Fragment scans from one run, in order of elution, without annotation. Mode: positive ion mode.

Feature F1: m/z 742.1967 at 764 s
149.0441	44
167.0560	29
225.0432	37
239.0916	30
267.0012	12
268.9781	12
281.0601	12
285.0148	21
299.0603	100
300.0629	44
324.9825	17
344.9746	21
345.9879	14
355.0650	27
356.0696	13
359.0262	47
360.0241	12
415.0276	13
429.0904	28
431.0883	11
503.1108	44
504.1067	20

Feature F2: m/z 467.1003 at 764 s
187.0659	12
211.9667	3
216.0015	11
225.0332	8
267.0605	8
283.8263	8
360.9245	5
403.9899	5
467.1006	100

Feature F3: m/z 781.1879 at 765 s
223.0630	3
225.0417	2
281.0475	1
285.0107	3
297.0862	2
299.0652	2
300.0628	2
301.0618	2
355.0718	5
356.0703	4
357.0697	1
359.0210	2
371.1013	4
372.1019	3
373.0959	2
429.0830	2
445.1159	2
446.1145	4
521.1331	1
777.2358	1
779.4940	1
781.1899	100

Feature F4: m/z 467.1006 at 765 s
228.1937	4
241.8986	6
279.1189	6
299.0073	4
339.1838	4
358.1506	6
368.1693	3
431.0780	3
467.1042	100

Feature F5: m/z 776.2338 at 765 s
167.0526	25
173.9896	19
222.0885	21
223.0626	74
225.0444	72
240.0941	20
281.0476	65
283.0364	31
285.0094	63
299.0630	100
300.0629	27
301.0484	28
355.0701	56
356.0681	50
359.0245	26
360.0267	39
371.0975	82
372.1406	32
373.0815	18
429.0928	40
445.1188	32
519.1520	19

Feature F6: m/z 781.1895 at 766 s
89.0602	5
203.0819	4
223.0669	4
239.0869	5
285.0148	7
289.8964	5
361.0424	4
372.1051	4
441.8853	5
447.1218	4
471.3480	5
516.9150	4
521.1302	7
541.3522	5
547.3668	4
610.0033	4
641.4808	6
693.9589	7
736.0452	4
777.2249	11
778.2209	10
781.1920	100

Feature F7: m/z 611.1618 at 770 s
80.9486	5
173.9891	4
195.1218	8
200.1227	6
209.0029	6
224.0944	5
231.1624	5
271.9394	4
301.0617	4
302.1404	5
342.7732	5
348.0876	5
424.9677	4
465.0308	6
591.1859	8
607.8586	5
608.2098	5
609.1966	6
609.3188	9
609.3585	6
609.4794	4
611.1667	100

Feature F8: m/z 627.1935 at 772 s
162.9037	6
165.9836	4
223.0586	5
225.0530	6
226.0460	5
227.0418	7
229.0310	5
291.1229	7
298.0885	5
317.2025	4
372.1078	6
373.1182	10
374.0372	4
414.7841	5
436.9197	4
446.1075	5
538.0864	4
624.0469	4
625.1776	6
625.2323	13
625.4269	5
627.1929	100

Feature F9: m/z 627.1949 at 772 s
75.0433	3
190.9000	5
195.0627	3
209.0065	3
213.2293	3
224.0615	3
225.0401	14
226.0437	4
228.0425	3
273.0998	3
291.1218	5
291.1512	3
292.1273	6
321.1689	3
346.7828	4
355.0760	3
371.1075	3
372.0978	4
565.9783	3
623.2426	3
625.2234	11
627.1931	100

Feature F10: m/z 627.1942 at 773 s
113.0238	4
190.9023	7
208.0309	3
223.0728	4
225.0405	4
226.0428	4
227.0366	8
284.8018	3
286.0190	3
292.1206	3
293.1168	3
299.0601	3
310.3047	4
373.0898	4
384.1512	3
394.8669	4
497.7571	3
624.1572	4
625.2380	5
625.3947	4
625.4473	4
627.1980	100

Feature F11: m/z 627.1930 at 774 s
101.9367	5
174.9946	12
179.0699	15
181.0864	13
190.9007	18
208.9182	8
233.0401	12
265.9985	8
284.3103	12
285.0099	11
355.0605	11
398.2408	12
419.8864	11
424.1466	6
463.1492	14
561.0169	10
570.9971	12
624.5283	7
625.1609	6
625.3902	8
625.4283	8
627.1934	100

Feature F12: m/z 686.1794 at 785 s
207.0327	38
209.0097	37
223.0614	77
224.0635	19
225.0410	76
281.0475	25
285.0065	22
287.0044	17
297.0874	47
299.0594	80
300.0621	20
344.9689	17
355.0707	74
356.0771	16
357.0645	20
359.0254	30
371.0988	100
372.1068	24
373.0894	56
429.0797	29
430.0801	24
686.1825	72

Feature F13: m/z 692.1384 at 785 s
124.0879	9
190.9016	18
191.9028	17
215.9942	13
223.0697	18
224.0728	9
225.0000	15
225.0418	22
226.0482	11
231.2034	9
266.9932	11
299.0753	30
300.0534	13
309.1284	10
358.0811	13
359.0482	11
371.1165	10
373.1233	10
374.1271	15
502.2629	9
689.2222	12
692.1375	100

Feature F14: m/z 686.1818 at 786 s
185.1291	20
190.9005	16
223.0629	92
224.0733	15
225.0413	64
227.0180	13
281.0544	18
285.0067	43
297.0855	16
298.0794	18
299.0617	100
355.0681	73
356.0683	18
357.0707	38
359.0356	17
371.0987	82
372.0981	33
373.0798	23
374.0812	17
429.0849	32
683.9791	16
686.1799	64

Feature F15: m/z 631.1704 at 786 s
190.9030	7
207.0317	9
223.0652	13
224.0639	11
225.0391	13
225.0715	8
226.0426	6
228.0292	7
283.0306	7
285.0226	10
285.9986	8
287.0063	14
299.0593	12
300.0571	14
301.0542	7
356.0759	8
357.0678	11
373.0991	13
374.1027	12
447.1166	6
447.1491	6
631.1704	100

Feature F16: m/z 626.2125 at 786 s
209.0075	31
223.0655	70
224.0720	21
225.0424	83
226.0437	31
266.9976	45
267.9980	25
285.0089	60
286.0156	22
287.0095	32
297.0869	37
299.0591	100
300.0628	33
301.0598	18
355.0700	73
356.0682	52
357.0656	37
359.0235	33
371.0995	70
372.1078	53
373.0963	25
445.1233	24

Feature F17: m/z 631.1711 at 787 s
223.0650	3
224.0726	3
225.0446	5
227.0503	3
285.0154	4
299.0628	8
301.0598	10
355.0649	4
357.0699	5
357.1113	3
358.0669	5
360.0275	4
371.1022	10
372.1084	6
373.1007	15
374.0965	6
447.1232	9
448.1224	3
565.5717	3
587.5519	4
626.2042	3
631.1726	100

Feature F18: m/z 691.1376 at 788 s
149.0444	6
150.0439	5
173.1501	6
207.0318	10
209.0210	11
223.0667	8
225.0491	20
226.0478	5
227.0403	8
268.9958	12
285.0027	12
299.0615	30
300.0588	27
304.0234	6
355.0595	9
356.0719	7
357.0734	15
358.0735	5
373.0917	12
431.0821	8
688.1785	10
691.1380	100

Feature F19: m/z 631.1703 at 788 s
224.0704	12
225.0418	8
227.0446	8
283.0283	8
284.0417	9
286.0142	16
310.8408	10
355.0720	19
356.0731	8
357.0482	29
358.0404	8
371.0907	19
372.1003	11
373.0826	18
374.1048	13
430.1280	8
445.1225	9
446.1159	11
449.1237	8
585.4862	8
612.3237	10
631.1740	100

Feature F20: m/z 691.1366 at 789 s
209.0122	5
221.0013	4
225.0429	7
226.0421	4
227.0427	7
228.0378	4
267.9948	6
281.0498	5
285.0034	7
285.0408	6
287.0096	7
297.0897	4
299.0608	17
300.0583	8
355.0713	8
356.0723	8
357.0509	4
371.0992	12
372.0972	27
373.0969	15
688.1744	9
691.1368	100

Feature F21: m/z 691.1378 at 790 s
91.0548	6
223.0644	22
225.0566	13
226.0384	10
265.0232	6
267.0005	9
285.0161	7
297.0866	9
299.0737	15
300.0513	7
301.0652	10
355.0760	12
356.0702	6
357.0709	13
358.0695	10
371.1001	13
372.0912	6
373.0971	22
374.0921	8
431.0675	7
687.4805	8
691.1380	100

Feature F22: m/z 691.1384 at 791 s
155.0001	7
174.1266	9
190.9048	9
200.0625	9
223.0545	12
225.0636	16
227.0365	8
270.9822	8
284.0274	7
297.0721	8
299.0611	20
305.0142	7
310.3041	7
355.0491	8
358.8142	9
373.1152	8
431.0848	7
432.0867	11
449.8024	7
529.9122	7
687.6079	7
691.1335	100

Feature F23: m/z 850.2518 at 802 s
149.0442	28
167.0523	21
223.0604	32
225.0459	44
226.0441	24
266.9957	31
281.0515	17
285.0091	55
286.0156	18
299.0612	64
301.0606	19
355.0703	88
356.0724	30
359.0236	37
360.0352	19
371.0997	100
372.1021	22
373.0981	26
445.1244	30
446.1335	18
447.1143	24
807.9942	14

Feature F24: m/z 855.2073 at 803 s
149.0424	3
223.0605	4
225.0426	5
285.0087	5
286.0133	3
287.0090	3
297.0767	5
298.0794	3
299.0622	9
300.0688	4
355.0733	11
356.0767	8
357.0677	5
361.0288	3
371.1006	14
372.1018	11
373.1004	12
429.0863	3
445.1227	6
446.1223	7
447.1216	4
855.2086	100

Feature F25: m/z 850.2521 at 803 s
207.0291	10
223.0637	36
225.0399	30
281.0500	19
283.0311	9
285.0107	25
287.0068	9
297.0893	9
299.0635	45
300.0661	25
301.0605	9
355.0680	100
356.0713	31
357.0745	15
359.0276	35
371.1013	70
372.1012	32
373.0987	20
429.0917	21
445.1190	28
446.1144	11
503.1031	11

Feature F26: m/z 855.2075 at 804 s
223.0639	4
224.0601	4
225.0396	6
266.9976	3
285.0062	5
299.0629	5
300.0690	6
355.0672	9
356.0716	9
357.0665	6
359.0234	3
371.1018	5
372.0989	8
373.1006	10
374.1000	4
375.0961	4
429.0884	3
445.1214	5
446.1256	6
447.1171	7
851.5905	3
855.2074	100

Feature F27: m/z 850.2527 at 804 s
209.0121	25
223.0627	32
225.0403	35
227.0165	20
266.9970	24
279.0961	15
281.0504	33
283.0323	14
285.0056	45
297.0761	21
299.0579	69
300.0622	28
355.0722	100
356.0760	42
359.0250	46
371.1000	94
372.1009	44
373.1081	18
429.0888	19
445.1134	34
503.1095	20
808.0019	36

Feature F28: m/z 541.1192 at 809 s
101.0745	9
104.0107	10
152.0395	8
168.0534	6
172.0070	8
173.9875	10
190.9109	10
196.9925	6
257.2278	7
267.9937	6
282.2731	9
299.0145	6
299.0600	15
300.0536	8
301.0633	25
302.0502	18
424.0892	6
491.7757	7
505.1085	8
506.1181	6
521.1465	7
541.1201	100

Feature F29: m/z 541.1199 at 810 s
149.0452	3
209.0040	2
215.9968	2
239.0954	2
241.0911	2
281.0544	1
283.0536	6
287.0212	2
299.0616	6
300.0590	2
301.0591	10
347.9781	2
361.0235	2
362.0232	2
417.0349	3
418.0217	2
419.0280	2
505.1130	6
506.1019	2
521.1373	6
538.1599	3
541.1206	100

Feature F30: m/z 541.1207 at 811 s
149.0477	1
168.0556	1
190.9039	1
223.0653	1
225.0433	1
227.0383	1
268.9931	1
283.0365	1
299.0589	5
300.0612	3
301.0575	5
302.0546	1
417.0389	2
505.1078	5
506.1087	2
507.1089	1
521.1383	4
522.1427	1
537.1619	1
538.1625	3
539.1667	1
541.1207	100

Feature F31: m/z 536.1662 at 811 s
149.0448	32
167.0569	8
207.0334	7
225.0433	12
228.9974	7
248.9840	10
267.0001	14
281.0505	45
282.0493	9
299.0645	100
300.0600	47
301.0540	14
344.9763	28
345.9826	11
359.0273	13
360.0150	7
415.0357	27
503.1089	36
504.1165	28
505.1035	25
519.1457	16
536.1617	17

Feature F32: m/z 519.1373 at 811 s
149.0440	15
167.0537	30
207.0295	8
223.0630	23
239.0934	13
248.0449	8
266.9946	11
281.0513	15
284.9988	8
299.0602	100
300.0685	30
301.0343	7
301.0617	24
326.9532	10
344.9744	15
345.9733	10
346.9808	7
355.0701	7
365.2543	7
415.0361	32
416.0355	12
503.0925	13

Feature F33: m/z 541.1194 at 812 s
107.9727	1
167.0531	2
168.0584	2
190.9001	2
251.1200	1
281.0497	1
283.0442	2
284.0391	1
299.0612	5
300.0581	3
301.0609	9
417.0370	2
419.0294	1
505.1068	5
506.0983	1
507.1105	2
521.1350	2
522.1478	2
537.1756	1
538.1552	2
539.6138	1
541.1188	100

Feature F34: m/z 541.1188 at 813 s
91.0580	3
150.0474	3
151.0469	3
162.1175	3
167.0628	5
168.0565	5
226.0453	4
261.9671	4
282.2786	4
289.8492	3
299.0724	6
300.0601	9
301.0573	17
302.0629	3
357.0643	3
418.0277	3
506.1017	5
519.1309	4
522.1484	4
538.0906	3
538.1688	4
541.1189	100

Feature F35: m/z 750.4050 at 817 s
157.9797	5
191.1382	6
204.0626	4
271.0875	4
301.0324	5
309.0140	5
333.0703	4
369.1915	4
387.2024	11
401.1833	5
411.1075	6
427.2511	5
431.1258	6
639.3237	6
693.3276	12
695.3570	6
696.3216	5
697.3529	5
709.3827	100
710.3863	47
711.3815	52
712.3837	16

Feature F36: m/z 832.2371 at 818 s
90.9749	14
149.0456	40
167.0583	23
205.0197	14
205.0456	15
223.0774	15
225.0436	59
239.0976	24
266.9999	19
268.9679	14
282.0546	16
299.0597	78
300.0574	17
344.9773	19
355.0688	100
356.0685	50
357.0743	15
359.0310	19
360.0296	32
373.0833	25
429.0922	14
832.2475	46

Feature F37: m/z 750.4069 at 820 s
271.0755	2
331.1440	3
471.1469	3
487.1797	3
637.2957	3
693.3502	11
694.3477	3
695.3420	3
709.3803	100
710.3843	48
711.3802	45
712.3835	15
713.3884	3

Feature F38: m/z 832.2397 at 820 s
167.0581	9
207.0286	12
239.0935	61
240.0996	12
267.0043	18
281.0494	15
284.0307	10
285.0079	21
295.1025	22
299.0712	38
300.0639	20
344.9754	20
355.0694	100
356.0697	36
357.0625	15
359.0323	27
360.0261	15
415.0296	13
418.9973	22
503.1133	15
577.1263	18
832.2415	42

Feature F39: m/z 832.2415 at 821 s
149.0441	22
150.0459	13
167.0550	24
225.0407	28
239.0940	75
240.0942	13
267.0002	25
281.0518	22
285.0110	24
299.0629	81
355.0686	100
356.0680	29
359.0273	45
360.0270	15
373.0825	15
400.9794	15
415.0324	27
418.9930	27
429.0909	30
503.1186	18
577.1188	17
832.2452	81

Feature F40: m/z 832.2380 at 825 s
149.0445	16
167.0555	32
221.0832	15
225.0443	33
239.0947	37
281.0522	13
282.0494	14
283.0309	19
285.0100	28
299.0590	60
300.0610	18
301.0544	15
344.9771	29
355.0667	100
356.0674	39
357.0705	20
359.0280	28
373.0786	16
418.9904	14
429.0875	18
503.1089	27
832.2405	46

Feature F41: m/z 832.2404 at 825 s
147.0676	10
149.0435	36
167.0531	19
221.0846	19
225.0455	30
239.0936	37
240.0956	14
267.0009	18
281.0515	15
285.0099	45
286.0111	11
299.0586	78
300.0583	12
355.0681	100
356.0705	24
357.0769	21
359.0290	27
415.0308	18
418.9987	11
429.0891	18
503.1088	11
832.2399	30

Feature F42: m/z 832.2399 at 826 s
149.0463	30
167.0532	13
221.0828	14
225.0417	38
239.0963	46
266.9947	17
281.0495	18
283.0322	14
285.0077	38
299.0605	67
300.0572	19
301.0571	19
355.0697	100
356.0695	37
357.0685	13
359.0218	35
373.0778	9
415.0335	17
429.0941	14
503.1107	17
577.1166	12
832.2427	37

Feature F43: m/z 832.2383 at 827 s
149.0435	13
167.0546	15
225.0431	35
226.0389	11
239.0929	39
240.0930	14
266.9991	15
268.9834	11
281.0515	19
285.0096	29
286.0079	11
299.0615	48
300.0627	31
301.0576	14
355.0684	100
356.0741	33
357.0664	20
429.0861	17
503.1083	18
504.1040	10
577.1215	15
832.2426	47

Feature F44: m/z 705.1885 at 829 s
207.0333	9
223.0625	6
224.0590	9
225.0413	9
285.0128	16
297.0836	6
298.0794	15
299.0700	9
300.0427	9
355.0709	11
356.0648	23
357.0663	12
359.0299	10
371.0986	20
372.1054	18
373.0959	17
374.0988	21
446.1218	11
447.1058	7
645.3701	22
646.3743	22
705.1906	100

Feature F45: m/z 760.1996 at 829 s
207.0288	35
223.0655	49
224.0652	18
225.0406	30
225.0664	20
266.9988	18
281.0500	16
285.0098	36
286.0087	13
299.0633	100
300.0595	12
324.9916	19
355.0699	42
357.0749	11
359.0332	20
360.0287	23
371.1010	87
372.1127	21
373.0993	21
429.0898	23
431.0852	15
760.1988	28

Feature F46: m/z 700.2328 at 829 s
190.9030	24
223.0626	23
225.0439	48
226.0434	17
266.9983	24
281.0515	38
283.0344	18
285.0061	20
286.0113	22
297.0891	15
299.0637	100
300.0628	22
301.0480	15
355.0698	49
356.0662	18
359.0199	15
371.0989	73
372.1045	20
374.0881	18
445.1217	30
446.1165	20
645.3668	25

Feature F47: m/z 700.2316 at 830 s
167.0556	22
207.0287	14
223.0652	57
224.0626	22
225.0438	59
266.9980	53
268.9837	27
281.0539	30
285.0103	75
297.0830	17
299.0625	100
300.0600	20
355.0658	82
356.0680	23
357.0663	17
359.0271	75
359.1835	13
361.0268	15
371.1006	78
372.0957	22
430.0872	19
445.1176	43

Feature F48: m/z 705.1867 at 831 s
215.1395	4
223.0645	4
225.0420	8
225.0649	6
266.9949	4
267.0151	4
286.0155	6
297.0803	4
298.0817	5
299.0726	6
301.0584	7
357.0668	9
358.0699	4
361.0210	4
371.1012	16
372.1024	11
373.0985	16
374.1016	12
445.1196	5
446.1208	6
447.1157	10
705.1914	100

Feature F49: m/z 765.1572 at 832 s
194.9960	15
211.9898	10
223.0656	10
226.0453	11
227.0376	15
269.9865	12
283.0483	13
284.0468	12
285.0208	22
297.0830	17
299.0553	12
301.0732	11
355.0720	17
356.0494	15
356.0777	12
361.0237	15
371.0936	24
372.0983	14
373.0953	17
431.1028	15
445.0463	12
765.1492	100

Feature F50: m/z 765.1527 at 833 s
149.0457	7
167.0540	8
223.0622	6
225.0450	10
226.0421	6
227.0358	16
268.9727	7
283.0474	7
285.0156	6
299.0710	8
299.0787	10
301.0557	6
355.0598	6
357.0659	7
371.0518	6
371.1043	15
372.1029	12
373.0987	26
374.0982	11
430.0862	8
763.1965	10
765.1548	100

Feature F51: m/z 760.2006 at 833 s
91.0563	13
209.0091	22
222.0916	18
223.0614	52
224.0652	37
225.0386	78
268.9764	14
278.1272	14
281.0505	26
285.0074	29
299.0596	100
300.0565	19
301.0594	27
355.0687	64
357.0661	17
359.0257	17
371.1006	65
372.0863	26
373.0760	17
374.0929	22
589.9536	14
757.5798	14

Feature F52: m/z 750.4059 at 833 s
201.0205	8
215.9972	12
217.0126	8
219.0951	9
223.0188	8
242.9793	8
387.2087	11
441.2874	9
444.7971	8
472.1495	12
489.1877	13
490.1567	8
505.1950	12
557.2067	8
573.5148	9
693.3268	28
695.3602	12
709.3768	100
709.6093	11
710.3777	38
711.3969	65
712.3890	18

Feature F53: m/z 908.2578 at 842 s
147.0638	33
149.0439	39
167.0528	14
183.0616	13
221.0790	14
225.0436	45
226.0452	15
233.9982	14
239.0867	34
266.9927	16
285.0161	31
299.0663	36
355.0695	79
356.0723	27
359.0220	42
429.0920	100
430.0882	33
431.0785	23
432.1013	28
651.1429	17
844.9656	14
908.2658	46

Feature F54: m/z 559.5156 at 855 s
559.3809	1
559.5162	100

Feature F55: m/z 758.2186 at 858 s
149.0437	42
167.0581	28
191.0041	15
225.0414	56
239.0965	18
240.0947	14
241.0925	13
281.0494	13
283.0290	19
299.0615	100
300.0562	17
341.0105	19
344.9740	14
355.0687	18
357.0506	11
359.0287	35
360.0305	12
415.0339	25
429.0910	22
503.1077	31
504.1082	24
758.2181	33

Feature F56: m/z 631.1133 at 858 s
172.0843	5
173.9958	5
177.0981	4
216.9290	7
276.9178	4
295.8998	4
304.0820	3
317.8739	4
328.1531	6
345.8901	4
349.8025	3
438.8412	3
461.0205	7
466.8367	3
498.9536	3
500.6656	5
546.9908	5
559.5208	3
560.5151	4
561.0564	4
629.5746	3
631.1112	100

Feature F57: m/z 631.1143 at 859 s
123.0097	7
152.9590	6
193.9941	15
237.9761	9
252.8945	6
255.0596	5
306.7893	5
356.0680	7
357.0628	5
364.9149	5
367.2188	6
386.9064	5
410.8863	5
452.9610	4
459.9672	4
504.8988	6
536.8956	7
538.8929	5
559.4789	7
560.4999	4
590.9536	7
631.1189	100

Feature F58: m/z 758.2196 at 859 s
149.0441	53
167.0542	26
221.0828	29
239.0947	46
240.0948	23
268.9750	15
281.0494	39
283.0307	18
285.0136	25
295.9009	17
299.0626	100
300.0598	86
301.0600	17
303.0099	20
344.9772	20
355.0654	34
359.0285	46
429.1115	15
430.0880	22
503.1051	59
504.0884	15
758.2264	89

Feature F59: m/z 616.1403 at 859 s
149.0423	33
167.0518	25
239.0941	77
240.1002	29
241.0935	39
269.0005	23
287.0043	31
288.0075	29
300.0626	21
301.0593	41
302.0602	34
355.0667	22
356.0697	85
357.0711	100
358.0679	86
359.0659	41
420.9869	25
421.9870	20
580.1138	21
613.1862	87
614.1785	64
616.1380	51

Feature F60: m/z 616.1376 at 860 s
149.0446	16
239.0915	44
240.0952	16
241.0898	28
242.0927	20
269.9927	15
285.0170	16
286.0139	19
287.0042	38
299.0619	46
300.0583	20
301.0573	40
302.0633	36
355.0687	34
356.0732	32
357.0675	95
358.0722	66
359.0706	29
421.9946	24
613.1804	100
614.1768	40
616.1412	67

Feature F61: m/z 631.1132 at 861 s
147.0551	3
163.0320	3
170.0322	3
193.1285	3
215.9854	3
239.1228	3
239.9648	3
331.9263	3
357.0670	6
358.9156	3
368.9572	3
427.9010	3
491.8383	3
491.8767	3
604.7420	3
610.1839	40
611.1862	27
611.5115	3
612.1827	33
613.1845	6
626.4315	4
631.1157	100

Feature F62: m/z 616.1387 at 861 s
223.0811	29
226.0481	25
239.0949	27
240.0979	27
241.0941	37
242.0923	30
285.0092	40
286.0086	27
287.0029	37
299.0574	40
301.0568	37
355.0675	25
356.0699	98
357.0659	100
358.0660	62
359.0638	31
419.0356	22
421.9944	23
580.1210	37
613.1808	97
614.1786	51
616.1465	68

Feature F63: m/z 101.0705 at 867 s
89.0048	11
101.0701	100

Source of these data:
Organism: Citrus sinensis
Mass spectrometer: maXis 4G
Study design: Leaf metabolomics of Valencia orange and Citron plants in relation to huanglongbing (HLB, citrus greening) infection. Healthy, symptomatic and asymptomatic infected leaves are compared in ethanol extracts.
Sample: strain: Valencia orange; material: leaf; extract: ethanol
Study: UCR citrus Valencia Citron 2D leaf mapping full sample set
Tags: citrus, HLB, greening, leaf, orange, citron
